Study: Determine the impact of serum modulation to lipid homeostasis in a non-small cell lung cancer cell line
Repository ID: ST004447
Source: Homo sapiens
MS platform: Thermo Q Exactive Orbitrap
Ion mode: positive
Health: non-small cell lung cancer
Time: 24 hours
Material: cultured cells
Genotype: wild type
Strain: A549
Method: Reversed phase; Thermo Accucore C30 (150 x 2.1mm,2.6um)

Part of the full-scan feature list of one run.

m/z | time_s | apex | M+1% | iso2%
861.875 | 1393 | 1.4e5 | - | -
929.809 | 1393 | 1.1e5 | - | -
854.719 | 1393 | 1.1e5 | - | -
846.754 | 1393 | 3.8e5 | - | -
853.777 | 1394 | 1.0e5 | - | -
1024.831 | 1397 | 1.3e5 | 86 | 45
872.769 | 1400 | 3.1e5 | 70 | 30
1091.805 | 1402 | 1.3e5 | 141 | -
610.595 | 1403 | 1.3e5 | - | -
972.798 | 1404 | 1.6e5 | 68 | -
961.843 | 1405 | 4.8e5 | 68 | -
959.837 | 1405 | 3.5e5 | 79 | -
1000.831 | 1405 | 1.8e5 | 70 | -
975.890 | 1405 | 1.1e5 | 68 | 105
617.634 | 1405 | 1.1e5 | - | -
652.187 | 1405 | 1.1e5 | - | -
963.850 | 1406 | 5.6e5 | 68 | 103
956.765 | 1406 | 4.4e5 | 65 | 49
967.864 | 1406 | 4.2e5 | 50 | 48
957.831 | 1406 | 2.1e5 | 68 | -
972.740 | 1406 | 1.4e5 | 64 | -
971.877 | 1406 | 1.2e5 | - | -
969.729 | 1406 | 1.0e5 | - | -
953.755 | 1406 | 3.1e5 | 76 | 33
954.891 | 1406 | 1.6e5 | - | -
394.196 | 1406 | 1.0e5 | - | -
863.780 | 1407 | 2.3e5 | 60 | 46
944.796 | 1407 | 2.2e5 | 63 | 63
860.769 | 1407 | 1.5e5 | 60 | -
705.582 | 1407 | 1.4e5 | 60 | -
943.715 | 1407 | 1.3e5 | - | -
1378.324 | 1407 | 1.1e5 | - | -
845.791 | 1407 | 1.0e5 | - | -
851.809 | 1407 | 1.0e5 | - | -
700.626 | 1407 | 9.6e5 | 44 | 12
931.815 | 1407 | 8.7e5 | 87 | -
951.880 | 1407 | 4.7e5 | 52 | 74
927.741 | 1407 | 4.2e5 | 60 | 31
930.751 | 1407 | 4.1e5 | 60 | 44
940.784 | 1407 | 2.7e5 | 58 | 105
837.764 | 1407 | 2.2e5 | 65 | 36
683.599 | 1407 | 1.7e5 | - | -
887.819 | 1407 | 1.4e5 | - | -
358.367 | 1407 | 1.3e5 | - | -
946.724 | 1407 | 1.2e5 | - | -
645.272 | 1407 | 1.1e5 | - | -
1314.313 | 1407 | 1.0e5 | - | -
947.868 | 1408 | 5.4e5 | 59 | 95
945.862 | 1408 | 4.3e5 | 66 | -
974.816 | 1408 | 2.9e5 | 63 | 35
834.753 | 1408 | 2.4e5 | 61 | -
955.895 | 1408 | 2.0e5 | 39 | -
876.783 | 1408 | 1.6e5 | - | -
808.738 | 1408 | 1.9e5 | 60 | -
938.778 | 1408 | 1.7e5 | 94 | -
954.790 | 1408 | 1.5e5 | 73 | -
849.804 | 1408 | 1.4e5 | - | -
957.800 | 1408 | 1.4e5 | 68 | -
899.780 | 1409 | 7.0e5 | 64 | -
909.813 | 1409 | 6.5e5 | 64 | -
907.806 | 1409 | 4.3e5 | 91 | -
556.534 | 1409 | 3.0e5 | 34 | -
927.873 | 1409 | 2.5e5 | 37 | 45
902.796 | 1409 | 1.9e5 | - | -
847.797 | 1409 | 1.4e5 | - | -
904.799 | 1409 | 1.3e5 | - | -
344.225 | 1409 | 1.0e5 | - | -
911.820 | 1410 | 7.7e5 | 52 | 84
834.698 | 1410 | 5.9e5 | 59 | 20
923.859 | 1410 | 5.6e5 | 55 | 75
919.847 | 1410 | 5.4e5 | 62 | 96
841.800 | 1410 | 4.8e5 | 55 | 19
905.799 | 1410 | 2.8e5 | 87 | -
540.503 | 1410 | 9.7e5 | 32 | -
812.764 | 1410 | 8.5e5 | - | -
896.769 | 1410 | 6.2e5 | 65 | -
915.834 | 1410 | 5.6e5 | 53 | 79
875.780 | 1410 | 2.7e5 | - | -
877.786 | 1410 | 1.6e5 | 51 | -
889.826 | 1410 | 1.1e5 | - | -
443.340 | 1410 | 1.1e5 | - | -
883.806 | 1410 | 1.0e5 | 71 | -
530.311 | 1410 | 9.8e4 | - | -
885.812 | 1411 | 1.6e5 | 58 | -
904.734 | 1411 | 1.0e5 | - | -
782.722 | 1411 | 5.9e5 | 58 | 18
791.591 | 1411 | 1.3e5 | - | -
1129.314 | 1412 | 5.1e5 | 68 | -
1128.815 | 1412 | 2.1e5 | - | -
978.830 | 1412 | 1.1e5 | - | -
1026.847 | 1413 | 1.1e5 | 73 | -
939.811 | 1417 | 1.1e5 | - | -
337.075 | 1417 | 1.1e5 | - | -
955.771 | 1420 | 1.3e5 | - | -
271.205 | 1420 | 1.0e5 | - | -
958.781 | 1420 | 1.0e5 | 76 | -
1165.823 | 1422 | 2.6e5 | 127 | -
929.756 | 1422 | 1.8e5 | - | -
1165.323 | 1422 | 1.1e5 | - | -
903.740 | 1422 | 1.0e5 | - | -
